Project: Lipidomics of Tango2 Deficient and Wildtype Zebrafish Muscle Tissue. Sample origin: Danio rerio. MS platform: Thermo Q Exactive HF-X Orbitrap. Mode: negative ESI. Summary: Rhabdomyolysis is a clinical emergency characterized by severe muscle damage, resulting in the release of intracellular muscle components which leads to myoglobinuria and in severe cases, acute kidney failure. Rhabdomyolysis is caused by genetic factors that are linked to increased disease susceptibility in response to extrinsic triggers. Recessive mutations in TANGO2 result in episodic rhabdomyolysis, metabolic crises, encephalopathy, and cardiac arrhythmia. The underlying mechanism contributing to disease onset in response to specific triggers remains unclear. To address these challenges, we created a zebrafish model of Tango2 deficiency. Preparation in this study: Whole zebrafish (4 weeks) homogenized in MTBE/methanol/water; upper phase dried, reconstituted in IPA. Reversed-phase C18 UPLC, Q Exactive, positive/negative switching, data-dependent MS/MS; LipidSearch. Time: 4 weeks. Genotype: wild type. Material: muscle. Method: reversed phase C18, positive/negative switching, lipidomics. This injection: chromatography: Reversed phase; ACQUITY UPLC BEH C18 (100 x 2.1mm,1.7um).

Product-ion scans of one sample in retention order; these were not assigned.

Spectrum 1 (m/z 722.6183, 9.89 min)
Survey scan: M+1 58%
moz: [60.9356,78.9580,140.0112,168.0426,301.2170,302.2211,303.2272,722.6194]
i: [2,100,2,73,5,6,3,39]

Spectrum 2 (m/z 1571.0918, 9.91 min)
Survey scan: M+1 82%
moz: [140.0115,196.0381,255.2331,281.2489,282.2512,283.2435,301.2171,327.2338,328.2374,711.4613]
i: [15,14,76,100,20,43,16,100,32,25]

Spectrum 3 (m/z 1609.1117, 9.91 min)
moz: [140.0120,168.0439,255.2326,281.2491,282.2512,283.2423,303.2314,327.2340,328.2375,789.5320]
i: [12,10,29,100,28,25,23,54,17,15]

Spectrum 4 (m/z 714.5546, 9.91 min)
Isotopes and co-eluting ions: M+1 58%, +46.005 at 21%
moz: [59.0128,60.9390,71.0128,89.0235,101.0236,113.0232,119.0340,534.4904,701.8858,714.5532]
i: [100,12,41,77,36,24,28,18,6,6]

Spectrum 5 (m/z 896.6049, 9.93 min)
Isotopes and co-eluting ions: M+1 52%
moz: [78.9581,224.0686,279.2334,281.1339,336.8378,349.2756,491.5841,701.4599,749.9422,873.4125]
i: [5,5,100,4,4,44,4,6,4,4]

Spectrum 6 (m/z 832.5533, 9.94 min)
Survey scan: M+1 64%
moz: [60.9335,60.9365,78.9580,152.9957,238.0478,281.2494,283.2686,327.2343,349.2765,701.5283]
i: [10,15,42,46,9,50,100,73,18,12]

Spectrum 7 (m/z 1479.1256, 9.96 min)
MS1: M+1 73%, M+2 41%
moz: [168.0426,253.2158,255.2315,257.2269,301.2175,302.2186,427.3170,679.0320,687.5470,720.4992]
i: [54,12,16,10,52,12,6,6,100,7]

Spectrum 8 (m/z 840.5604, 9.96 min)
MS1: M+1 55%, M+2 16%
moz: [60.9379,78.9581,259.2416,269.2495,277.2182,295.2642,303.2333,357.2807,701.6628,749.0013]
i: [14,11,9,18,9,6,100,27,9,7]

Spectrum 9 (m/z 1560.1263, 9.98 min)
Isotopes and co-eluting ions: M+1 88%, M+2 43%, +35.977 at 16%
moz: [141.9504,168.0431,224.0695,253.2174,255.2332,279.2334,281.2491,301.7085,710.4284,742.5422]
i: [3,7,3,23,100,95,29,10,8,33]

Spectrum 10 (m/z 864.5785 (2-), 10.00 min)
moz: [122.5898,232.7402,235.4352,269.2484,283.2415,301.7056,327.2296,649.2393,702.2363,804.5552]
i: [20,20,20,100,46,60,85,19,44,51]

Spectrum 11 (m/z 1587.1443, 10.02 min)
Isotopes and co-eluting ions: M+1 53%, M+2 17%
moz: [255.2332,256.2348,279.2335,280.2368,281.2491,282.2525,742.5479,743.5494,768.5652,769.5707]
i: [37,7,100,26,43,11,9,6,9,8]

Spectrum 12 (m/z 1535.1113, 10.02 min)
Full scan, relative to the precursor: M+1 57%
moz: [253.2173,254.2187,255.2336,256.2368,269.2477,279.2332,280.2354,301.6596,716.5286,717.5282]
i: [75,18,100,24,15,75,20,17,16,12]

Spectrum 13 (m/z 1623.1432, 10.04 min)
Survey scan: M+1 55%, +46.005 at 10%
moz: [255.2337,269.2498,279.2334,280.2364,283.2424,301.7048,327.2334,742.5482,743.5470,805.5702]
i: [57,62,100,29,17,15,40,14,13,16]

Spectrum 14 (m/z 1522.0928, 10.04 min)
moz: [241.2159,255.2330,275.2014,279.2337,281.2489,283.2659,303.2334,329.2451,738.5128,764.5272]
i: [13,52,32,20,54,21,100,11,12,14]

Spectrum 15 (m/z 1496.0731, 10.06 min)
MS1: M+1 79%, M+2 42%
moz: [140.0112,196.0373,255.2331,275.2020,277.2153,283.2644,301.7047,303.2339,701.9149,738.5110]
i: [10,10,73,64,11,43,11,100,9,24]

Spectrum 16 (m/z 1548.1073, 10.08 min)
moz: [140.0116,196.0382,241.2159,255.2334,259.2419,279.2321,281.2491,303.2336,329.2494,764.5331]
i: [12,10,15,40,9,23,98,100,34,15]

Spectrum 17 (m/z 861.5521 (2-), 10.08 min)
moz: [152.3194,163.1917,241.0098,281.2220,281.2487,434.0203,701.4946,701.6148,861.5606,932.3249]
i: [9,9,27,8,100,19,14,11,61,9]

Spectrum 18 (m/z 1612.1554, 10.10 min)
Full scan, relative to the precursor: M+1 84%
moz: [168.0439,224.0681,255.2308,279.2335,281.2167,281.2492,301.6404,702.3150,711.3826,768.5560]
i: [5,4,4,100,5,75,5,4,5,24]

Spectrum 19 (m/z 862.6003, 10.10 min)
moz: [60.9370,60.9401,77.9550,213.0141,233.1304,544.1036,547.8306,701.8419]
i: [96,100,60,87,67,69,71,81]

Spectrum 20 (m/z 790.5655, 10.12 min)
moz: [60.9398,78.9581,140.0115,241.2174,253.2179,255.2342,267.2324,269.2500,281.2492,329.2495]
i: [9,12,7,44,18,17,9,16,100,53]

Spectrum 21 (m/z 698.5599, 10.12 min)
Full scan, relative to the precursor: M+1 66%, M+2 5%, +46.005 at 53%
moz: [59.0128,71.0129,89.0234,101.0234,113.0238,119.0344,237.2225,255.2341,280.2662,536.5073]
i: [100,44,79,39,23,29,13,13,21,30]

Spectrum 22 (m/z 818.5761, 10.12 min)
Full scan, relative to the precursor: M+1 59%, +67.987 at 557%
moz: [78.9581,168.0430,224.0703,255.2333,257.2289,279.2339,281.2491,301.2180,309.2808,355.2643]
i: [23,17,19,100,16,37,61,43,59,43]

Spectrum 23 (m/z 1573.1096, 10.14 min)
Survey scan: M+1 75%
moz: [196.0371,255.2332,259.2424,281.2493,282.2511,301.6559,303.2336,304.2361,327.2314,764.5213]
i: [9,32,13,66,16,14,100,28,10,12]

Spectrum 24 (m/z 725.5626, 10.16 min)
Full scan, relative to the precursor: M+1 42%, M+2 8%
moz: [60.9397,78.9581,96.9687,168.0427,702.0100,725.5621]
i: [5,100,3,74,3,39]

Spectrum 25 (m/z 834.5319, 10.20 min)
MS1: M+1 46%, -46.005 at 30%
moz: [60.9391,78.9580,152.9952,283.2651,301.7053,327.2339,419.2549,437.2668,697.5069,701.2872]
i: [9,31,52,100,7,9,18,9,4,5]

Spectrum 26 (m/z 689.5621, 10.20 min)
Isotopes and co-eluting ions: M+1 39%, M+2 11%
moz: [60.9407,78.9581,168.0426,253.2181,254.2209,255.2337,256.2372,689.5610]
i: [2,100,80,5,3,5,3,36]

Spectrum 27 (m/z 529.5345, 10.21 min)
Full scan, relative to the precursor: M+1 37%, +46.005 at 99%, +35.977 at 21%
moz: [223.2068,240.2337,241.2171,244.2664,266.2495,270.2825,282.2444,481.5125,499.5223,529.5340]
i: [31,21,13,29,100,15,13,10,8,26]

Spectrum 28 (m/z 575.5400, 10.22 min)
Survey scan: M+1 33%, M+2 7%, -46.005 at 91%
moz: [60.9394,80.0812,215.1112,215.1276,215.1579,215.2083,244.2672,266.2505,478.5558,529.5354]
i: [50,31,46,41,100,29,30,90,27,92]

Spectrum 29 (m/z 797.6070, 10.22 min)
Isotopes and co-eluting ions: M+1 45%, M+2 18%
moz: [154.8455,168.0434,215.2339,241.2176,283.2649,288.2932,303.2339,737.5848]
i: [3,2,30,38,4,100,8,7]

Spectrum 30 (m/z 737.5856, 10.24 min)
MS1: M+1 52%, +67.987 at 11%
moz: [60.9472,78.9581,168.0426,224.0689,241.2176,288.2931,710.2429]
i: [2,4,4,3,37,100,3]
